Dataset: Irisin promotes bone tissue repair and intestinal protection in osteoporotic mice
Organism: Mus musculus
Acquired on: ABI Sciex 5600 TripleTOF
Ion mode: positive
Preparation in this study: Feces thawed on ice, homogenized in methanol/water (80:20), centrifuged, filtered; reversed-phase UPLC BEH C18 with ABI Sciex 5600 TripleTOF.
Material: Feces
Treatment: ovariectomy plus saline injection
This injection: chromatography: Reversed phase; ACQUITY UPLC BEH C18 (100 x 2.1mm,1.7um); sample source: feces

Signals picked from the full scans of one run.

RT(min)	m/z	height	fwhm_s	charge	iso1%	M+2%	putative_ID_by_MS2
10.62	142.1591	1.3e8	12	-	-	-	C9H20N+
10.69	100.1124	4.4e8	8	-	-	-	C6H14N+
10.69	128.1435	1.7e8	13	-	-	-	C8H18N+
10.74	124.0871	1.2e8	5	1	6	-	C6H10N3+
10.74	84.0814	5.8e7	7	-	-	-
10.77	126.1279	1.5e7	27	-	-	-	C8H16N+
10.77	102.1280	1.2e7	64	-	-	-
10.84	99.0923	4.4e7	7	-	-	-
10.86	100.1125	4.6e8	9	-	-	-	C6H14N+
10.86	142.1592	1.4e8	7	-	-	-	C9H20N+
10.86	153.1388	6.8e7	57	-	-	-	C9H17N2+
10.86	84.0814	6.6e7	8	-	-	-
10.86	102.1281	1.2e7	11	-	-	-
10.93	142.1592	1.4e8	4	-	-	-	C9H20N+
10.95	98.0970	1.2e8	9	1	0	-
10.95	84.0814	6.9e7	6	-	-	-
10.96	100.1125	4.8e8	3	1	7	-	C6H14N+
11.00	84.0814	6.3e7	4	-	-	-
11.03	100.1124	5.0e8	6	-	-	-	C6H14N+
11.06	102.1280	1.3e7	4	-	-	-
11.09	100.1125	5.1e8	6	-	-	-	C6H14N+
11.09	142.1592	1.6e8	11	1	9	-	C9H20N+
11.09	98.0969	1.3e8	8	-	-	-
11.09	84.0814	7.4e7	3	-	-	-
11.16	86.0970	1.1e7	11	-	-	-
11.17	100.1124	5.3e8	6	-	-	-	C6H14N+
11.17	98.0969	1.3e8	7	-	-	-
11.18	142.1592	1.6e8	4	-	-	-	C9H20N+
11.18	102.1281	1.4e7	10	-	-	-
11.19	84.0814	7.3e7	4	-	-	-
11.25	100.1125	5.6e8	5	-	-	-	C6H14N+
11.29	142.1592	1.7e8	10	-	-	-	C9H20N+
11.29	98.0969	1.4e8	16	-	-	-
11.30	101.1158	3.6e7	8	-	-	-
11.30	126.1280	1.7e7	39	-	-	-	C8H16N+
11.30	86.0970	1.2e7	15	-	-	-
11.34	100.1125	5.2e8	8	-	-	-	C6H14N+
11.41	124.0871	1.3e8	3	1	6	-
11.44	100.1125	5.4e8	6	-	-	-	C6H14N+
11.44	84.0814	8.2e7	20	-	-	-
11.44	112.1124	2.3e7	46	-	-	-	C7H14N+
11.44	86.0970	1.2e7	4	-	-	-
11.52	142.1592	1.7e8	6	-	-	-	C9H20N+
11.52	102.1281	1.5e7	23	-	-	-
11.52	86.0970	1.1e7	6	-	-	-
11.58	100.1125	5.6e8	6	-	-	-	C6H14N+
11.60	98.0970	1.2e8	4	-	-	-
11.69	142.1592	1.8e8	7	-	-	-	C9H20N+
11.69	126.1280	1.8e7	18	-	-	-	C8H16N+
11.69	140.1436	1.8e7	90	-	-	-	C9H18N+
11.70	84.0814	8.4e7	4	1	5	-
11.70	112.1124	2.5e7	11	-	-	-	C7H14N+
11.77	84.0814	6.8e7	3	-	-	-
11.79	153.1388	6.0e7	3	-	-	-	C9H17N2+
11.82	102.1281	1.5e7	15	-	-	-
11.87	100.1125	5.6e8	8	-	-	-	C6H14N+
11.88	153.1388	6.7e7	14	-	-	-	C9H17N2+
11.88	86.0970	1.2e7	20	-	-	-
11.89	100.1125	5.6e8	3	-	-	-	C6H14N+
11.89	128.1435	2.2e8	85	-	-	-	C8H18N+
11.89	142.1592	1.7e8	14	-	-	-	C9H20N+
11.89	98.0970	1.4e8	16	-	-	-
11.89	84.0814	8.2e7	13	-	-	-
11.89	112.1124	2.4e7	15	-	-	-	C7H14N+
11.89	126.1280	1.8e7	14	1	9	-	C8H16N+
11.90	102.1281	1.5e7	8	-	-	-
11.92	124.0872	7.1e7	4	1	6	-
11.97	86.0970	1.1e7	5	-	-	-
11.98	100.1125	5.6e8	15	-	-	-	C6H14N+
11.99	142.1592	1.7e8	13	-	-	-	C9H20N+
12.01	84.0814	8.2e7	5	-	-	-
12.05	124.0872	9.3e7	4	1	6	-	C6H10N3+
12.12	140.1436	1.8e7	20	-	-	-	C9H18N+
12.18	153.1388	6.8e7	10	-	-	-	C9H17N2+
12.18	126.1280	1.8e7	23	-	-	-	C8H16N+
12.18	143.1625	1.6e7	94	-	-	-
12.18	130.1592	1.3e7	137	1	9	-
12.19	102.1281	1.5e7	24	-	-	-
12.19	86.0970	1.3e7	16	-	-	-
12.22	100.1125	5.6e8	6	1	7	-	C6H14N+
12.22	98.0970	1.3e8	3	-	-	-
12.22	84.0814	8.7e7	22	-	-	-
12.24	124.0873	5.4e7	3	-	-	-	C6H10N3+
12.36	693.5647	1.2e7	48	1	47	-
12.38	124.0871	1.1e8	5	1	7	-	C6H10N3+
12.45	99.0923	4.8e7	107	-	-	-
12.45	140.1435	1.7e7	4	-	-	-	C9H18N+
12.46	98.0970	1.4e8	3	-	-	-
12.46	84.0814	8.2e7	9	1	6	-
12.46	84.0451	1.5e7	44	-	-	-
12.49	124.0871	1.1e8	2	1	6	-	C6H10N3+
12.53	100.1124	5.8e8	11	-	-	-	C6H14N+
12.53	140.1435	1.8e7	6	-	-	-	C9H18N+
12.53	126.1279	1.7e7	9	-	-	-	C8H16N+
12.54	98.0969	1.4e8	6	-	-	-
12.58	100.1124	6.1e8	4	-	-	-	C6H14N+
12.58	126.1279	1.7e7	4	-	-	-	C8H16N+
12.60	140.1435	2.6e7	6	-	-	-	C9H18N+
12.61	128.1435	2.3e8	25	1	9	-	C8H18N+
12.61	142.1592	1.8e8	19	-	-	-	C9H20N+
12.61	98.0969	1.5e8	7	-	-	-
12.61	114.1280	4.2e7	160	-	-	-	C7H16N+
12.61	101.1158	4.1e7	6	-	-	-
12.61	112.1124	2.5e7	37	-	-	-	C7H14N+
12.61	102.1281	1.7e7	17	-	-	-
12.61	130.1592	1.4e7	29	-	-	-
12.65	162.0763	1.9e7	8	1	5	-	C6H12NO4+
12.66	111.5203	7.6e7	3	-	-	-
12.67	186.9815	6.5e7	3	-	-	-
12.67	192.1388	2.1e7	3	-	-	-
12.67	141.1387	1.4e7	26	-	-	-	C8H17N2+
12.67	758.5698	1.3e7	3	1	48	-	PC 34:2, C42H80NO8P [M+H]+
12.68	102.0342	3.2e8	3	1	0	2
12.68	98.5125	2.0e8	5	-	-	-
12.68	182.9856	1.6e8	9	1	3	107
12.68	90.5264	1.5e8	3	-	-	-
12.68	89.5073	1.3e8	2	-	-	-
12.68	81.5212	1.3e8	3	-	-	-
12.68	167.0131	1.2e8	2	1	5	-
12.68	111.5195	8.2e7	3	-	-	-
12.68	99.5127	7.8e7	4	-	-	-
12.68	125.9866	6.7e7	3	1	3	-
12.68	141.9589	4.3e7	10	1	2	-
12.68	185.9838	3.3e7	3	1	3	-
12.68	113.0169	3.0e7	5	-	-	-
12.68	156.9910	2.9e7	5	-	-	-
12.68	102.5359	2.7e7	3	-	-	-
12.68	109.5221	2.6e7	4	-	-	-
12.68	98.0141	2.0e7	4	-	-	-
12.68	97.9919	1.8e7	5	-	-	-
12.68	181.9887	1.4e7	3	1	6	39
12.68	139.0181	1.4e7	4	1	4	-
12.68	271.9170	1.2e7	3	-	-	-
12.68	94.0456	1.1e7	11	-	-	-
12.68	89.0089	1.1e7	5	-	-	-
12.69	110.0204	3.2e8	15	1	0	1
12.69	110.5219	2.6e7	15	-	-	-
12.69	109.0228	1.8e7	15	1	10	19
12.69	223.9888	1.5e7	7	-	-	-
12.69	115.9644	1.1e7	5	-	-	-
12.72	113.9640	3.6e7	4	-	-	-
12.74	89.5073	1.0e8	2	-	-	-
12.75	90.5265	4.2e7	3	-	-	-
12.77	89.5073	1.0e8	11	-	-	-
12.78	98.5125	1.8e8	15	-	-	-
12.78	154.9905	9.4e7	25	1	4	-
12.78	113.9640	5.0e7	14	1	2	-
12.78	97.5149	1.2e7	31	-	-	-
12.78	99.0141	1.2e7	30	-	-	-
12.83	172.9568	2.9e7	5	1	3	28
12.89	90.5264	3.7e7	3	-	-	-
12.92	199.9883	1.5e7	33	-	-	-
12.97	145.0355	3.3e7	32	1	4	-
12.97	171.9933	2.8e7	38	-	-	-
12.97	143.0398	1.4e7	30	-	-	-
13.02	158.9616	3.4e7	119	-	-	-
13.04	99.0809	3.7e7	20	-	-	-
13.04	90.5265	3.5e7	3	-	-	-
13.10	113.9640	4.2e7	12	-	-	-
13.13	90.5264	3.6e7	16	-	-	-
13.17	98.5125	8.9e7	14	-	-	-
13.19	113.9640	4.3e7	3	-	-	-
13.22	99.0809	5.6e7	3	-	-	-
13.26	89.5073	2.2e7	3	-	-	-
13.27	99.0809	7.6e7	7	-	-	-
13.27	81.0706	2.5e7	15	-	-	-
13.37	81.0706	3.1e7	8	-	-	-
13.43	113.9641	3.4e7	5	-	-	-
13.45	81.0706	3.4e7	3	-	-	-
13.48	99.0809	1.0e8	13	-	-	-	C6H11O+
13.51	90.5264	2.8e7	14	-	-	-
13.58	99.0809	1.0e8	3	-	-	-	C6H11O+
13.61	99.0809	1.1e8	5	-	-	-	C6H11O+
13.63	81.0706	4.0e7	11	-	-	-
13.63	113.9640	2.6e7	6	-	-	-
13.65	90.5264	2.7e7	21	-	-	-
13.66	99.0809	1.1e8	3	-	-	-	C6H11O+
13.73	113.9640	2.2e7	12	-	-	-
13.75	141.9589	2.0e7	13	-	-	-
13.77	81.0706	4.3e7	11	-	-	-
13.79	99.0809	1.2e8	8	-	-	-	C6H11O+
13.94	99.0809	1.2e8	10	-	-	-	C6H11O+
13.94	81.0706	4.3e7	8	-	-	-
13.94	113.9640	1.8e7	28	-	-	-
13.94	141.9589	1.8e7	3	-	-	-
13.98	141.9589	1.6e7	8	-	-	-
14.04	99.0809	1.1e8	15	-	-	-	C6H11O+
14.28	81.0706	4.1e7	9	-	-	-
14.28	90.5264	2.9e7	15	-	-	-
14.28	141.9589	1.3e7	32	-	-	-
14.32	81.0706	3.7e7	3	-	-	-
14.33	99.0809	1.1e8	8	-	-	-	C6H11O+
14.45	113.9641	1.6e7	20	-	-	-
14.47	81.0706	3.8e7	8	-	-	-
14.49	81.0706	3.7e7	4	-	-	-
14.58	81.0706	3.8e7	6	-	-	-
14.63	99.0809	1.1e8	17	-	-	-	C6H11O+
14.63	81.0706	3.9e7	2	-	-	-
14.63	90.5264	2.9e7	18	-	-	-
14.68	81.0706	3.8e7	10	-	-	-
14.74	113.9640	1.4e7	3	-	-	-
14.85	90.5264	2.9e7	15	-	-	-
14.93	99.0809	1.1e8	20	-	-	-	C6H11O+
14.94	90.5265	2.8e7	3	-	-	-
